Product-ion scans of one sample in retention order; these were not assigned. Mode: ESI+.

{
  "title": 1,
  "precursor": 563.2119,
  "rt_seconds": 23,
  "data": {"215.0826": 15,"229.0945": 10,"417.1964": 40,"428.1573": 10,"444.1810": 22,"445.1893": 100,"485.1848": 14,"503.1905": 54,"545.2061": 58,"563.2182": 66}
}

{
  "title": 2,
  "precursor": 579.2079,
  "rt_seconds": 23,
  "data": {"341.1125": 15,"342.1156": 13,"359.1315": 14,"428.1675": 14,"443.1773": 19,"460.1791": 18,"461.1819": 40,"543.1895": 21,"561.2042": 31,"579.2141": 100}
}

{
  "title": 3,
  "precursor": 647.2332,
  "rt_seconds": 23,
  "data": {"260.9276": 20,"284.9737": 10,"315.0959": 9,"400.8894": 11,"401.0398": 10,"466.9482": 10,"482.8945": 35,"529.2173": 10,"629.2245": 37,"647.2338": 100}
}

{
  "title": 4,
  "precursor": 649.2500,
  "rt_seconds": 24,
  "data": {"136.9403": 7,"262.9824": 7,"299.1404": 23,"301.1214": 10,"344.9814": 7,"484.8965": 11,"485.0580": 10,"513.2145": 8,"631.2486": 9,"649.2491": 100}
}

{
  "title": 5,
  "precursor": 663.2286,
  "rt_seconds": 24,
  "data": {"218.9451": 51,"300.9458": 76,"445.1831": 53,"482.9261": 51,"498.8961": 55,"503.1913": 52,"545.2038": 51,"563.2154": 53,"564.9266": 100,"663.2318": 91}
}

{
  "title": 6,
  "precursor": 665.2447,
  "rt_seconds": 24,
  "data": {"315.0990": 11,"315.1332": 39,"333.1120": 19,"425.1455": 9,"511.1979": 11,"529.2071": 33,"587.2134": 19,"629.2325": 11,"647.2399": 26,"665.2446": 100}
}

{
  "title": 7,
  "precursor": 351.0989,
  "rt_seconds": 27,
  "data": {"138.9379": 15,"152.9336": 3,"154.9314": 6,"212.8413": 11,"252.9205": 62,"253.0251": 12,"253.0868": 47,"269.0381": 4,"351.0984": 100}
}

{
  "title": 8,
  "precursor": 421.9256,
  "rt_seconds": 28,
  "data": {"305.9145": 16,"377.9323": 35,"421.9304": 100}
}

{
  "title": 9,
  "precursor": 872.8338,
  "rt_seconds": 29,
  "data": {"136.9482": 28,"176.8740": 16,"768.5878": 100,"774.7281": 33}
}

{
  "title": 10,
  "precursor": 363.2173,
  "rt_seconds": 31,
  "data": {"195.0385": 6,"199.0161": 6,"199.1069": 5,"230.0058": 7,"243.0054": 5,"258.0291": 15,"302.0216": 31,"309.1785": 7,"346.0136": 100,"363.2165": 98}
}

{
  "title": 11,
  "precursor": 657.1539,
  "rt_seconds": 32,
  "data": {"552.8892": 8,"621.2139": 100,"657.1634": 8}
}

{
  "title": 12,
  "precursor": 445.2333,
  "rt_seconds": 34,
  "data": {"59.0630": 29,"195.0356": 6,"232.9812": 1,"341.0197": 2,"363.0451": 5,"377.2605": 3,"428.1598": 6,"445.2348": 100}
}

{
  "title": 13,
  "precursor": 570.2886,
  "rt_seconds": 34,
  "data": {"116.9680": 15,"195.0359": 100,"570.2874": 72}
}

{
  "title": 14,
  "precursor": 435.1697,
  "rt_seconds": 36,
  "data": {"82.9925": 8,"117.0107": 15,"147.0199": 16,"159.0193": 9,"165.0311": 37,"183.0416": 51,"229.0017": 92,"376.2588": 46,"379.1069": 13,"435.1687": 100}
}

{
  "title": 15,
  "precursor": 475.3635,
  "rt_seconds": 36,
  "data": {"100.1141": 11,"195.0378": 4,"292.1986": 3,"302.1862": 6,"355.0709": 3,"376.2598": 84,"414.2246": 3,"415.2090": 48,"434.2016": 3,"475.3659": 100}
}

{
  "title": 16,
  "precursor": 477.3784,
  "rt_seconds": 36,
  "data": {"60.0835": 5,"102.1278": 22,"193.0966": 7,"195.0394": 4,"218.1294": 2,"376.2636": 50,"417.1535": 3,"417.1881": 6,"477.3781": 100}
}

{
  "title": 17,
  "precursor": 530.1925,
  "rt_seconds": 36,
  "data": {"295.1107": 6,"341.1122": 54,"409.1423": 4,"466.1744": 3,"471.1490": 3,"484.1950": 6,"494.1833": 2,"512.1766": 17,"512.1957": 4,"530.1926": 100}
}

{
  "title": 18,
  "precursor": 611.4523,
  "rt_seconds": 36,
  "data": {"219.1746": 34,"236.1640": 3,"356.0723": 2,"376.2589": 51,"386.1786": 2,"611.4550": 100}
}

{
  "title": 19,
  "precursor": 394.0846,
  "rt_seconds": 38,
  "data": {"209.1287": 5,"218.1289": 3,"275.1763": 5,"292.2021": 9,"293.1880": 7,"302.1866": 11,"303.1899": 4,"376.2607": 83,"377.2635": 100}
}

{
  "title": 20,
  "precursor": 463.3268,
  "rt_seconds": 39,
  "data": {"88.0758": 10,"195.0360": 16,"209.1297": 7,"293.1914": 12,"302.1886": 23,"376.2598": 100,"384.9697": 13,"407.1022": 12,"444.9906": 10,"463.3288": 69}
}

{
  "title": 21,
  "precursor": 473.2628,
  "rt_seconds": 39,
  "data": {"59.0643": 36,"116.9677": 5,"195.0346": 19,"279.0912": 17,"372.1787": 3,"394.9627": 6,"413.0437": 2,"413.0910": 5,"432.1853": 15,"473.2654": 100}
}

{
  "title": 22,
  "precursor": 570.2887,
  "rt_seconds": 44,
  "data": {"116.9685": 13,"195.0361": 100,"570.2881": 76}
}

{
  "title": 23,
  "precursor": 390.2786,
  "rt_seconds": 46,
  "data": {"116.9682": 54,"117.9715": 19,"134.9799": 7,"152.9897": 3,"195.0360": 100,"196.0390": 95,"372.0578": 39,"390.2745": 14}
}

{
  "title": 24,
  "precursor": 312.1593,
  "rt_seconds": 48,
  "data": {"118.0876": 100,"141.0690": 24,"169.0649": 31,"195.0324": 9,"197.0627": 11,"199.0758": 12,"210.1195": 6,"227.0698": 53,"252.1335": 5,"312.1592": 71}
}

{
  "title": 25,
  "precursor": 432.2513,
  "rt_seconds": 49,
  "data": {"175.0152": 11,"195.0365": 30,"196.0438": 14,"237.0837": 30,"238.0874": 42,"331.1306": 77,"387.1956": 100,"390.9669": 21,"391.1670": 58,"432.2529": 66}
}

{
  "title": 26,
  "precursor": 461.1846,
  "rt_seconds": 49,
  "data": {"83.0488": 3,"349.0601": 13,"405.1236": 100,"461.1864": 50}
}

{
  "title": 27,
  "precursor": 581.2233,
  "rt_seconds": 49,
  "data": {"116.9684": 12,"195.0358": 100,"295.1051": 6,"537.2518": 4,"581.2262": 73}
}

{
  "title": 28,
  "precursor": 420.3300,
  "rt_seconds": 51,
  "data": {"89.0630": 19,"95.0888": 34,"119.0880": 13,"135.1151": 23,"149.1296": 19,"191.1810": 56,"195.1211": 100,"253.2144": 25,"255.9839": 19,"402.1280": 16}
}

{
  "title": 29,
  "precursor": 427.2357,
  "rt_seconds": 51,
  "data": {"59.0632": 30,"59.0818": 4,"59.0900": 1,"195.0522": 2,"232.9901": 12,"427.2330": 100}
}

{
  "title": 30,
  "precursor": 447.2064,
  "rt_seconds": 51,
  "data": {"165.0301": 16,"195.0394": 7,"253.0887": 5,"297.1233": 8,"353.1902": 30,"391.1382": 5,"391.1549": 2,"405.9450": 5,"429.0157": 9,"447.2055": 100}
}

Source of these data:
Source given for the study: Homo sapiens/Rattus norvegicus
Method: QTOF positive mode
Data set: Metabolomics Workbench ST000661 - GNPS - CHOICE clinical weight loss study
